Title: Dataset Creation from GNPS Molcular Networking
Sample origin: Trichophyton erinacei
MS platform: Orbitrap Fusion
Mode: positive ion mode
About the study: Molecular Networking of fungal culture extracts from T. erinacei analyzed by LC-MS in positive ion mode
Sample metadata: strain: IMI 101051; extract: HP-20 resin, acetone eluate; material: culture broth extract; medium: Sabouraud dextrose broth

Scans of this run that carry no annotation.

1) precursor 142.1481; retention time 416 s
* mz 68.9970 abund 110
* mz 74.0671 abund 1000
* mz 107.0080 abund 62
* mz 114.0560 abund 110
* mz 124.1580 abund 149
* mz 137.8281 abund 39

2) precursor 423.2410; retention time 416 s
* mz 244.0300 abund 16
* mz 279.2650 abund 107
* mz 292.8591 abund 13
* mz 311.0670 abund 17
* mz 357.1411 abund 638
* mz 358.1050 abund 84
* mz 359.0571 abund 18
* mz 377.1031 abund 20
* mz 387.1551 abund 82
* mz 388.1390 abund 13
* mz 395.2621 abund 21
* mz 404.4030 abund 24
* mz 405.2050 abund 1000
* mz 406.1660 abund 145

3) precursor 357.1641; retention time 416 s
* mz 141.1100 abund 20
* mz 164.0491 abund 657
* mz 165.0581 abund 50
* mz 166.0031 abund 16
* mz 171.1481 abund 23
* mz 198.0811 abund 116
* mz 210.0351 abund 117
* mz 211.1050 abund 16
* mz 244.1221 abund 1000
* mz 245.1271 abund 154
* mz 310.2110 abund 15
* mz 311.1750 abund 445
* mz 312.1261 abund 147
* mz 339.1590 abund 15

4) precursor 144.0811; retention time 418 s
* mz 87.8660 abund 38
* mz 116.1051 abund 28
* mz 117.1001 abund 1000
* mz 117.8621 abund 185
* mz 127.0440 abund 338
* mz 128.1040 abund 103
* mz 138.9350 abund 51

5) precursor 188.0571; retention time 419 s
* mz 117.9870 abund 15
* mz 131.9581 abund 33
* mz 144.0500 abund 59
* mz 144.9261 abund 39
* mz 146.0521 abund 223
* mz 156.9340 abund 17
* mz 159.1100 abund 55
* mz 160.0961 abund 183
* mz 168.9381 abund 33
* mz 170.0311 abund 1000
* mz 171.1631 abund 67
* mz 171.9671 abund 17
* mz 172.9700 abund 12
* mz 181.9470 abund 15

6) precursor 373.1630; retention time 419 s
* mz 169.0710 abund 20
* mz 226.0271 abund 28
* mz 276.1171 abund 28
* mz 298.0850 abund 13
* mz 302.1041 abund 101
* mz 302.9531 abund 12
* mz 345.1660 abund 1000
* mz 346.1341 abund 190

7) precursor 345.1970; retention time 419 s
* mz 114.9571 abund 44
* mz 141.0420 abund 65
* mz 169.1151 abund 251
* mz 172.0941 abund 419
* mz 173.1141 abund 46
* mz 200.0701 abund 54
* mz 226.1381 abund 821
* mz 243.1231 abund 700
* mz 244.1280 abund 71
* mz 248.1721 abund 544
* mz 249.0391 abund 90
* mz 271.1560 abund 1000
* mz 272.1210 abund 132
* mz 328.1400 abund 145

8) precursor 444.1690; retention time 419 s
* mz 235.1431 abund 311
* mz 276.0240 abund 192
* mz 283.1180 abund 1000
* mz 373.1841 abund 212
* mz 375.1281 abund 676
* mz 399.1511 abund 186
* mz 401.1660 abund 157
* mz 409.1301 abund 143
* mz 416.2531 abund 659
* mz 417.1761 abund 365
* mz 425.1730 abund 312
* mz 426.2071 abund 983
* mz 427.1500 abund 508
* mz 428.9861 abund 149

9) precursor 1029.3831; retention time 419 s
* mz 446.1241 abund 144
* mz 615.3271 abund 891
* mz 656.1570 abund 204
* mz 727.3051 abund 176
* mz 755.2590 abund 319
* mz 819.3770 abund 951
* mz 820.2740 abund 455
* mz 883.3220 abund 142
* mz 901.3201 abund 874
* mz 902.2831 abund 439
* mz 932.2361 abund 514
* mz 933.2631 abund 197
* mz 1011.4581 abund 1000
* mz 1012.4611 abund 231

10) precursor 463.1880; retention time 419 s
* mz 226.0730 abund 56
* mz 238.0801 abund 96
* mz 307.1320 abund 24
* mz 378.2861 abund 115
* mz 390.1551 abund 25
* mz 406.2010 abund 1000
* mz 407.2520 abund 256
* mz 407.9390 abund 52
* mz 418.0390 abund 52
* mz 419.3270 abund 32
* mz 435.2450 abund 479
* mz 436.2860 abund 141
* mz 445.1701 abund 31
* mz 446.2131 abund 24

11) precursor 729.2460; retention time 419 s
* mz 463.2361 abund 224
* mz 636.5530 abund 126
* mz 662.2650 abund 164
* mz 685.2761 abund 170
* mz 692.2090 abund 415
* mz 693.2401 abund 402
* mz 700.2170 abund 182
* mz 701.2820 abund 126
* mz 702.2590 abund 377
* mz 704.0090 abund 186
* mz 710.3290 abund 775
* mz 711.2471 abund 1000
* mz 712.3361 abund 146
* mz 719.7120 abund 237

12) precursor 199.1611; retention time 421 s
* mz 68.0130 abund 43
* mz 86.0631 abund 446
* mz 114.0690 abund 43
* mz 128.1510 abund 23
* mz 131.0551 abund 42
* mz 136.0971 abund 503
* mz 137.1270 abund 22
* mz 143.0840 abund 19
* mz 153.1391 abund 1000
* mz 154.1340 abund 175
* mz 171.1501 abund 409
* mz 172.0120 abund 55
* mz 181.1541 abund 168
* mz 182.1701 abund 24

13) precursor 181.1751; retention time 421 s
* mz 67.9961 abund 67
* mz 70.0561 abund 94
* mz 84.0891 abund 14
* mz 85.0671 abund 43
* mz 86.1121 abund 229
* mz 96.1231 abund 16
* mz 97.0910 abund 30
* mz 113.1411 abund 1000
* mz 114.1121 abund 77
* mz 136.1221 abund 210
* mz 137.0450 abund 14
* mz 153.1421 abund 615
* mz 154.1301 abund 91
* mz 164.0931 abund 45

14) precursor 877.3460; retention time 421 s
* mz 387.1591 abund 80
* mz 406.2891 abund 57
* mz 415.2061 abund 78
* mz 463.2161 abund 189
* mz 464.3881 abund 34
* mz 560.2261 abund 43
* mz 640.2231 abund 53
* mz 730.2571 abund 326
* mz 731.1721 abund 74
* mz 831.2881 abund 22
* mz 848.4111 abund 29
* mz 849.3311 abund 1000
* mz 850.3651 abund 324
* mz 859.2271 abund 28

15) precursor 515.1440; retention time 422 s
* mz 359.1901 abund 268
* mz 411.1070 abund 162
* mz 470.1100 abund 235
* mz 470.9850 abund 264
* mz 479.0991 abund 308
* mz 480.0311 abund 187
* mz 487.1931 abund 356
* mz 488.2771 abund 237
* mz 491.4611 abund 511
* mz 496.2010 abund 1000
* mz 497.1901 abund 901
* mz 498.2270 abund 393
* mz 506.4231 abund 613
* mz 507.2350 abund 247

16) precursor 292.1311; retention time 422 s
* mz 161.0620 abund 187
* mz 181.9591 abund 178
* mz 219.1011 abund 1000
* mz 234.1260 abund 225
* mz 245.0221 abund 145
* mz 246.0650 abund 563
* mz 247.9771 abund 174
* mz 249.1001 abund 238
* mz 250.1251 abund 238
* mz 263.1320 abund 221
* mz 264.0170 abund 224
* mz 273.1311 abund 255
* mz 274.1581 abund 539
* mz 275.1220 abund 275

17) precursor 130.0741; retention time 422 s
* mz 68.0541 abund 45
* mz 84.0751 abund 1000
* mz 102.0470 abund 316
* mz 112.0491 abund 606

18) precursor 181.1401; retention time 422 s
* mz 94.9970 abund 21
* mz 98.0650 abund 10
* mz 109.1121 abund 1000
* mz 110.0670 abund 13
* mz 121.0951 abund 767
* mz 122.9971 abund 198
* mz 137.0570 abund 44
* mz 139.1401 abund 960
* mz 139.9681 abund 34
* mz 153.0950 abund 20
* mz 154.1210 abund 47
* mz 163.1201 abund 754
* mz 163.9610 abund 35

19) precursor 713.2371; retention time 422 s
* mz 387.1620 abund 32
* mz 415.0911 abund 41
* mz 472.1570 abund 30
* mz 566.2241 abund 36
* mz 585.3571 abund 22
* mz 598.1750 abund 25
* mz 616.1510 abund 38
* mz 642.2430 abund 191
* mz 643.0630 abund 30
* mz 668.2961 abund 29
* mz 685.3431 abund 284
* mz 686.3091 abund 82
* mz 695.2820 abund 1000
* mz 696.2421 abund 337

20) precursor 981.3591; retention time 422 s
* mz 398.1171 abund 153
* mz 594.3260 abund 113
* mz 605.2170 abund 119
* mz 651.3281 abund 222
* mz 731.0900 abund 114
* mz 773.3240 abund 300
* mz 830.2440 abund 257
* mz 909.3231 abund 115
* mz 915.3470 abund 377
* mz 927.3901 abund 238
* mz 944.3661 abund 138
* mz 945.3660 abund 1000
* mz 962.3290 abund 309
* mz 963.3450 abund 366

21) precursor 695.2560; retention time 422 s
* mz 285.1050 abund 119
* mz 390.1181 abund 139
* mz 418.1370 abund 552
* mz 435.2300 abund 129
* mz 530.1971 abund 136
* mz 537.2681 abund 173
* mz 548.2441 abund 196
* mz 565.1090 abund 128
* mz 582.1301 abund 132
* mz 659.1080 abund 146
* mz 667.2350 abund 1000
* mz 668.3781 abund 402
* mz 677.2490 abund 924
* mz 678.2571 abund 402

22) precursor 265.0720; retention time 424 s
* mz 167.0601 abund 391
* mz 195.0831 abund 322
* mz 211.1791 abund 321
* mz 219.0561 abund 181
* mz 220.0411 abund 144
* mz 221.1310 abund 200
* mz 222.0650 abund 880
* mz 223.0801 abund 819
* mz 224.0731 abund 207
* mz 235.1041 abund 1000
* mz 236.1151 abund 689
* mz 237.1080 abund 719
* mz 246.1061 abund 181
* mz 247.0701 abund 767

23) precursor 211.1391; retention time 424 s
* mz 166.1131 abund 31
* mz 167.1081 abund 157
* mz 168.0560 abund 39
* mz 169.1211 abund 721
* mz 170.0890 abund 59
* mz 177.0250 abund 13
* mz 182.1840 abund 15
* mz 184.0280 abund 25
* mz 193.0551 abund 1000
* mz 194.0211 abund 203
* mz 195.1150 abund 33
* mz 205.1791 abund 205
* mz 206.1871 abund 371
* mz 207.0880 abund 108

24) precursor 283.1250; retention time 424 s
* mz 167.0921 abund 29
* mz 195.0821 abund 32
* mz 211.1401 abund 219
* mz 212.1320 abund 33
* mz 223.1150 abund 109
* mz 235.1131 abund 160
* mz 236.0950 abund 53
* mz 237.0781 abund 31
* mz 239.1111 abund 1000
* mz 240.0470 abund 181
* mz 247.1181 abund 215
* mz 248.0301 abund 39
* mz 265.0961 abund 225
* mz 266.0911 abund 54

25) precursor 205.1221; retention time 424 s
* mz 188.0841 abund 1000
* mz 192.1360 abund 11

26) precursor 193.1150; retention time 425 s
* mz 142.0470 abund 135
* mz 160.9840 abund 242
* mz 166.0931 abund 497
* mz 167.0550 abund 670
* mz 177.9650 abund 513
* mz 186.0620 abund 145
* mz 188.0010 abund 1000
* mz 189.8971 abund 870
* mz 191.2231 abund 429

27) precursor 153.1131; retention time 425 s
* mz 70.0550 abund 217
* mz 108.0290 abund 259
* mz 109.0170 abund 36
* mz 110.0500 abund 29
* mz 111.0180 abund 118
* mz 111.9380 abund 53
* mz 124.1201 abund 975
* mz 125.1460 abund 1000
* mz 126.0581 abund 216
* mz 134.9820 abund 75
* mz 136.0710 abund 159
* mz 136.9811 abund 33
* mz 138.0860 abund 99
* mz 141.0990 abund 30

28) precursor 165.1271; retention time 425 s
* mz 99.0520 abund 86
* mz 119.1550 abund 90
* mz 122.0760 abund 135
* mz 123.1600 abund 274
* mz 124.0251 abund 124
* mz 132.0501 abund 1000
* mz 133.0080 abund 982
* mz 134.9761 abund 199
* mz 136.0470 abund 197
* mz 137.0221 abund 484
* mz 138.1730 abund 690
* mz 139.0740 abund 207
* mz 147.0320 abund 141
* mz 157.1690 abund 84

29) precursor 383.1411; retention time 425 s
* mz 183.1721 abund 1000
* mz 184.1780 abund 134
* mz 211.1500 abund 712
* mz 212.0010 abund 144
* mz 268.1481 abund 364
* mz 269.1121 abund 86
* mz 270.0350 abund 101
* mz 285.1421 abund 76
* mz 286.1851 abund 167
* mz 308.3021 abund 38
* mz 311.2061 abund 259
* mz 312.2090 abund 69
* mz 337.0961 abund 46
* mz 355.2461 abund 77

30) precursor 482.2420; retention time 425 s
* mz 268.0781 abund 191
* mz 337.2271 abund 770
* mz 340.0651 abund 200
* mz 365.1530 abund 951
* mz 366.1980 abund 146
* mz 383.1911 abund 976
* mz 384.1801 abund 243
* mz 436.1951 abund 803
* mz 437.1410 abund 269
* mz 438.2581 abund 164
* mz 454.2361 abund 1000
* mz 455.2411 abund 234
* mz 464.2010 abund 762
* mz 465.2721 abund 215
